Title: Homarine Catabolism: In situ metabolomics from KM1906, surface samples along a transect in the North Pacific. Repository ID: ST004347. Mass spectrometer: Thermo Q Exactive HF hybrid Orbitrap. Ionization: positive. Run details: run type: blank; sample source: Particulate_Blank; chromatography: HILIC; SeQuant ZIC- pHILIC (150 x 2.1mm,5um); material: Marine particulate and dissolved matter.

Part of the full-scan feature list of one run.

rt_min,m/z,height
5.84,100.040,2.8e4
5.84,366.373,2.4e4
5.86,294.952,6.4e4
5.86,193.002,5.2e4
5.86,122.097,5.0e4
5.86,178.986,4.5e4
5.86,140.986,4.2e4
5.86,233.915,3.4e4
5.86,246.243,2.8e4
5.86,681.484,2.5e4
5.87,274.274,1.0e5
5.87,273.127,4.3e4
5.87,371.327,4.3e4
5.87,149.013,3.7e4
5.87,209.154,3.7e4
5.87,117.111,3.4e4
5.87,266.007,3.0e4
5.87,264.160,2.5e4
5.87,344.299,2.3e4
5.89,183.102,3.0e4
5.90,230.085,3.6e4
5.90,240.232,2.8e4
5.90,170.154,2.4e4
5.92,140.107,5.1e4
5.92,159.149,5.0e4
5.92,258.206,5.0e4
5.92,200.128,4.2e4
5.92,198.128,3.0e4
5.92,400.992,3.0e4
5.92,144.077,2.8e4
5.93,195.027,8.4e4
5.93,339.088,4.0e4
5.93,474.894,2.9e4
5.93,342.203,2.7e4
5.93,663.454,2.4e4
5.95,220.133,7.5e4
5.95,93.041,7.2e4
5.95,368.098,4.6e4
5.95,198.149,3.3e4
5.95,432.388,2.9e4
5.95,65.027,2.5e4
5.95,170.100,2.4e4
5.96,185.173,3.5e4
5.96,229.073,3.3e4
5.98,258.279,2.8e4
5.98,427.141,2.5e4
5.98,137.107,2.4e4
5.99,126.066,2.4e4
6.01,294.206,3.7e4
6.01,425.267,3.3e4
6.01,209.013,2.9e4
6.01,165.139,2.7e4
6.01,82.066,2.4e4
6.04,164.136,4.4e4
6.04,167.107,2.6e4
6.04,399.394,2.3e4
6.04,337.329,2.3e4
6.06,60.058,4.7e4
6.06,318.028,3.1e4
6.06,227.288,2.7e4
6.06,384.978,2.3e4
6.09,94.546,7.0e4
6.09,313.176,3.6e4
6.10,172.153,2.7e4
6.10,138.066,2.7e4
6.12,141.113,9.3e4
6.12,216.095,4.1e4
6.12,70.041,3.0e4
6.12,218.211,2.7e4
6.12,154.123,2.4e4
6.15,123.055,3.6e4
6.16,106.053,4.6e4
6.18,227.201,2.7e4
6.18,356.279,2.5e4
6.19,244.264,3.1e4
6.19,205.086,2.4e4
6.19,275.233,2.3e4
6.21,195.122,3.8e4
6.21,493.328,2.9e4
6.21,214.180,2.6e4
6.24,77.039,2.7e4
6.24,235.913,2.3e4
6.25,312.229,3.0e4
6.25,200.201,2.5e4
6.25,325.081,2.4e4
6.25,268.155,2.3e4
6.27,384.359,5.8e4
6.27,95.050,5.2e4
6.27,212.165,4.4e4
6.27,145.986,3.2e4
6.27,469.938,3.0e4
6.29,117.102,2.7e4
6.30,60.058,3.7e4
6.32,94.547,7.6e4
6.35,94.547,4.5e4
6.35,95.049,4.2e4
6.36,241.004,3.4e4
6.36,286.117,2.3e4
6.39,229.199,3.3e4
6.39,133.105,3.0e4
6.44,219.047,3.0e4
6.44,103.956,2.6e4
6.46,98.091,8.2e4
6.46,128.954,3.5e4
6.50,60.058,4.0e4
6.52,154.086,2.4e4
6.55,141.113,9.2e4
6.55,95.050,4.8e4
6.58,151.097,3.5e4
6.59,94.546,7.3e4
6.64,166.086,2.3e4
6.66,98.091,8.2e4
6.66,95.050,5.0e4
6.67,250.051,2.5e4
6.67,202.217,2.4e4
6.69,62.982,3.5e4
6.69,126.074,2.8e4
6.69,109.076,2.8e4
6.69,425.266,2.7e4
6.69,67.030,2.4e4
6.69,203.184,2.3e4
6.70,357.099,5.3e4
6.70,314.147,3.2e4
6.70,205.086,2.9e4
6.70,306.181,2.3e4
6.72,116.127,2.5e4
6.72,167.107,2.3e4
6.73,148.042,2.7e4
6.75,60.058,4.0e4
6.76,194.997,2.9e4
6.76,261.243,2.5e4
6.79,94.546,1.0e5
6.79,616.136,3.7e4
6.79,340.348,3.4e4
6.79,65.027,3.0e4
6.79,438.379,2.4e4
6.81,95.049,4.8e4
6.81,330.264,3.4e4
6.81,336.311,2.9e4
6.81,82.066,2.7e4
6.82,118.052,6.5e4
6.82,315.301,5.5e4
6.82,144.102,4.6e4
6.82,175.119,2.7e4
6.82,240.232,2.5e4
6.84,153.074,4.1e4
6.84,227.282,3.6e4
6.84,105.034,3.3e4
6.84,396.037,2.8e4
6.84,87.056,2.4e4
6.85,256.166,3.1e4
6.85,144.077,3.0e4
6.87,95.049,5.1e4
6.87,143.154,4.0e4
6.87,73.065,2.6e4
6.87,187.126,2.6e4
6.87,84.045,2.4e4
6.88,300.201,2.3e4
6.88,85.091,2.3e4
6.90,227.212,4.3e4
6.90,278.995,4.1e4
6.90,128.107,3.5e4
6.91,107.072,7.9e4
6.91,329.280,5.7e4
6.91,85.174,3.8e4
6.91,160.023,3.7e4
6.91,403.058,2.9e4
6.91,142.004,2.7e4
6.91,213.094,2.6e4
6.91,101.108,2.3e4
6.93,408.202,8.8e4
6.93,104.037,2.9e4
6.93,200.133,2.8e4
6.93,65.110,2.8e4
6.93,110.060,2.7e4
6.93,366.373,2.6e4
6.93,206.046,2.6e4
6.95,85.337,3.6e4
6.95,101.071,3.1e4
6.95,380.171,3.0e4
6.95,168.251,2.4e4
6.96,104.107,5.2e4
6.96,93.045,4.2e4
6.96,313.176,3.0e4
6.98,76.076,5.8e4
6.98,202.211,3.1e4
6.99,181.031,6.1e4
6.99,147.080,4.4e4
6.99,297.042,3.8e4
7.01,112.062,9.6e4
7.01,96.056,4.0e4
7.02,126.159,4.7e4
7.02,180.102,4.3e4
7.02,109.102,4.2e4
7.02,175.102,3.7e4
7.02,84.929,3.6e4
7.02,102.055,3.0e4
7.02,89.060,2.9e4
7.02,128.071,2.9e4
7.04,116.045,7.2e4
7.04,286.212,3.3e4
7.04,158.075,3.1e4
7.04,469.938,3.1e4
7.04,642.208,2.8e4
7.05,107.072,7.7e4
7.05,95.050,6.6e4
7.05,227.276,4.6e4
7.05,394.169,3.5e4
7.05,236.074,3.4e4
7.05,198.149,2.9e4
7.07,232.092,8.6e4
7.07,86.097,5.4e4
7.07,85.337,3.5e4
7.07,209.154,3.4e4
7.07,412.087,3.4e4
7.07,85.191,3.2e4
7.07,91.051,2.4e4
7.08,367.029,9.2e4
7.08,99.038,8.7e4
7.08,228.232,4.6e4
7.08,101.071,4.1e4
7.08,110.072,3.7e4
7.08,371.327,3.3e4
7.08,420.241,3.1e4
7.08,239.149,3.0e4
7.08,270.038,3.0e4
7.08,191.164,2.9e4
7.08,182.033,2.9e4
7.08,125.082,2.3e4
7.10,142.123,5.6e4
7.10,144.138,3.6e4
7.10,126.041,3.5e4
7.11,91.030,9.6e4
7.11,107.061,3.5e4
7.11,124.037,3.0e4
7.13,127.087,3.5e4
7.14,171.138,3.7e4
7.14,319.114,2.8e4
7.14,198.128,2.6e4
7.16,383.079,3.7e4
7.16,151.035,2.9e4
7.17,103.087,4.8e4
7.19,216.095,4.9e4
7.19,87.056,3.7e4
7.19,185.173,3.1e4
7.19,73.065,2.9e4
7.19,108.081,2.5e4
7.20,229.199,4.4e4
7.20,199.181,4.4e4
7.20,419.316,4.0e4
7.20,411.989,3.6e4
7.20,316.285,3.0e4
7.20,88.051,3.0e4
7.20,310.044,2.7e4
7.20,156.991,2.7e4
7.20,126.074,2.5e4
7.22,226.205,4.7e4
7.22,123.055,3.8e4
7.22,245.194,3.2e4
7.23,227.276,5.5e4
7.23,200.128,3.3e4
7.23,313.176,3.3e4
7.25,140.126,5.8e4
7.25,226.053,4.6e4
7.25,71.050,2.6e4
7.26,265.136,6.2e4
7.26,126.041,3.1e4
7.26,229.072,2.9e4
7.26,158.081,2.6e4
7.28,198.185,6.0e4
7.28,157.170,4.8e4
7.28,340.348,3.8e4
7.28,160.023,3.7e4
7.28,188.128,3.7e4
7.28,95.019,2.4e4
7.29,464.374,4.3e4
7.29,136.994,3.8e4
7.29,181.192,3.4e4
7.29,110.060,3.2e4
7.29,173.128,3.0e4
7.29,126.066,2.8e4
7.31,180.380,6.1e4
7.31,181.646,6.0e4
7.32,91.030,9.9e4
7.32,100.937,6.8e4
7.32,190.050,6.1e4
7.32,150.964,4.4e4
7.32,101.071,4.1e4
7.32,104.968,4.0e4
7.32,163.001,3.7e4
7.32,115.948,3.6e4
7.34,60.058,5.9e4
7.34,183.028,2.7e4
7.34,314.147,2.5e4
7.35,168.044,4.1e4
7.35,209.154,3.7e4
7.35,178.123,3.6e4
7.35,228.232,3.5e4
7.35,138.055,3.5e4
7.35,87.056,3.2e4
7.35,213.094,3.2e4
7.37,271.274,5.3e4
7.37,178.986,3.9e4
7.37,90.916,3.7e4
7.37,143.154,2.9e4
7.37,106.948,2.5e4
7.38,227.271,5.3e4
7.38,77.039,4.2e4
7.38,283.907,4.1e4
7.38,384.403,3.9e4
7.40,85.077,9.4e4
7.40,124.897,5.4e4
7.40,144.077,4.3e4
7.40,239.064,4.2e4
7.40,124.460,3.4e4
7.40,313.176,3.1e4
7.40,197.129,2.8e4
7.41,60.058,6.1e4
7.41,66.035,4.1e4
7.43,211.108,4.5e4
7.43,229.199,3.3e4
7.43,162.076,3.1e4
7.44,122.097,4.4e4
7.44,166.050,4.3e4
7.44,199.180,4.1e4
7.44,188.128,3.5e4
7.44,371.327,3.2e4
7.44,244.263,2.8e4
7.44,107.086,2.5e4
7.46,125.107,8.0e4
7.46,95.049,5.4e4
7.46,124.173,3.8e4
7.46,288.862,3.0e4
7.46,200.933,3.0e4
7.46,119.084,2.8e4
7.46,145.985,2.7e4
7.46,338.056,2.7e4
7.46,128.107,2.5e4
7.47,191.111,8.3e4
7.47,89.071,5.0e4
7.47,229.978,4.6e4
7.47,340.348,4.4e4
7.49,204.123,6.4e4
7.49,286.212,3.0e4
7.49,93.045,2.9e4
7.49,124.027,2.8e4
7.50,126.895,6.1e4
7.50,140.107,3.3e4
7.52,105.045,7.3e4
7.52,228.982,4.3e4
7.52,202.967,4.3e4
7.52,438.379,4.2e4
7.52,243.958,3.7e4
7.52,230.175,3.5e4
7.52,285.905,3.5e4
7.52,227.274,3.4e4
7.53,62.073,1.0e5
7.53,191.089,1.0e5
7.53,123.742,4.8e4
7.53,202.932,3.7e4
7.53,84.081,3.6e4
7.53,106.053,3.3e4
7.53,273.254,3.1e4
7.53,97.065,2.9e4
7.53,475.298,2.4e4
7.53,242.880,2.3e4
7.53,104.037,2.3e4
7.55,135.102,3.7e4
7.56,98.091,6.5e4
7.56,176.139,4.2e4
7.56,97.017,3.4e4
7.56,425.267,2.7e4
7.58,60.058,5.9e4
7.58,133.072,4.0e4
7.59,73.532,5.3e4
7.59,315.301,4.6e4
7.59,236.074,4.0e4
7.59,227.175,3.8e4
7.59,294.952,3.4e4
7.59,356.279,2.7e4
7.59,191.164,2.4e4
7.61,208.116,9.3e4
7.61,155.054,2.7e4
7.62,226.984,3.8e4
7.62,313.996,3.4e4
7.62,95.546,3.0e4
7.62,330.264,2.7e4
7.62,290.860,2.5e4
7.62,396.916,2.5e4
7.62,396.037,2.3e4
7.64,241.059,2.6e4
7.64,198.128,2.5e4
7.64,141.091,2.4e4
7.65,204.965,4.6e4
7.65,297.041,3.2e4
7.65,154.086,2.6e4
7.67,419.316,4.4e4
7.68,243.207,2.4e4
7.70,172.153,3.1e4
7.70,211.097,2.6e4
